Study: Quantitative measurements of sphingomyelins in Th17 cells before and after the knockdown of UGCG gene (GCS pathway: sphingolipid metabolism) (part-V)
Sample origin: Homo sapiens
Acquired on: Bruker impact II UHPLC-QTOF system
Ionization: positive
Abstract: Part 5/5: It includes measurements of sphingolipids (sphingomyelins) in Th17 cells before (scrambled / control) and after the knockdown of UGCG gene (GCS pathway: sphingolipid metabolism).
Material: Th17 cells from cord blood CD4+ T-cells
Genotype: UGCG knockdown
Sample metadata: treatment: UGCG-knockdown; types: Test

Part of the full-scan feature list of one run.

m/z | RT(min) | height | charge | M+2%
870.690 | 7.30 | 1.8e3 | 1 | -
758.601 | 7.30 | 1.4e3 | - | -
1060.750 | 7.30 | 1.3e3 | 1 | -
733.502 | 7.30 | 9.4e2 | 1 | -
419.313 | 7.30 | 8.8e2 | - | -
451.448 | 7.30 | 7.3e2 | - | -
308.050 | 7.30 | 7.1e2 | - | -
680.477 | 7.30 | 7.1e2 | - | -
678.635 | 7.30 | 6.9e2 | - | -
631.550 | 7.31 | 3.9e3 | 1 | -
679.560 | 7.31 | 2.5e3 | 1 | -
1100.742 | 7.31 | 1.5e3 | 1 | 69
776.649 | 7.31 | 1.2e3 | 1 | -
708.504 | 7.31 | 9.0e2 | - | -
557.442 | 7.31 | 7.6e2 | - | -
651.648 | 7.31 | 7.1e2 | - | -
614.568 | 7.32 | 2.1e3 | - | -
948.278 | 7.32 | 1.2e3 | 1 | -
947.279 | 7.32 | 1.2e3 | - | -
655.502 | 7.32 | 1.1e3 | - | -
313.271 | 7.32 | 8.8e2 | - | -
701.544 | 7.32 | 8.5e2 | - | -
812.669 | 7.32 | 8.4e2 | - | -
762.649 | 7.32 | 7.6e2 | - | -
844.673 | 7.33 | 1.4e3 | 1 | -
811.660 | 7.33 | 8.9e2 | - | -
341.304 | 7.33 | 8.7e2 | - | -
488.355 | 7.33 | 7.5e2 | - | -
513.319 | 7.34 | 7.7e2 | - | -
789.598 | 7.35 | 1.9e3 | 1 | -
767.427 | 7.35 | 1.6e3 | - | -
637.466 | 7.35 | 1.1e3 | - | -
617.431 | 7.35 | 8.0e2 | - | -
768.665 | 7.35 | 6.8e2 | - | -
587.363 | 7.36 | 7.9e2 | - | -
541.447 | 7.36 | 7.2e2 | - | -
823.660 | 7.37 | 1.1e3 | - | -
593.438 | 7.37 | 1.0e3 | - | -
833.601 | 7.37 | 9.9e2 | - | -
791.608 | 7.38 | 1.4e3 | - | -
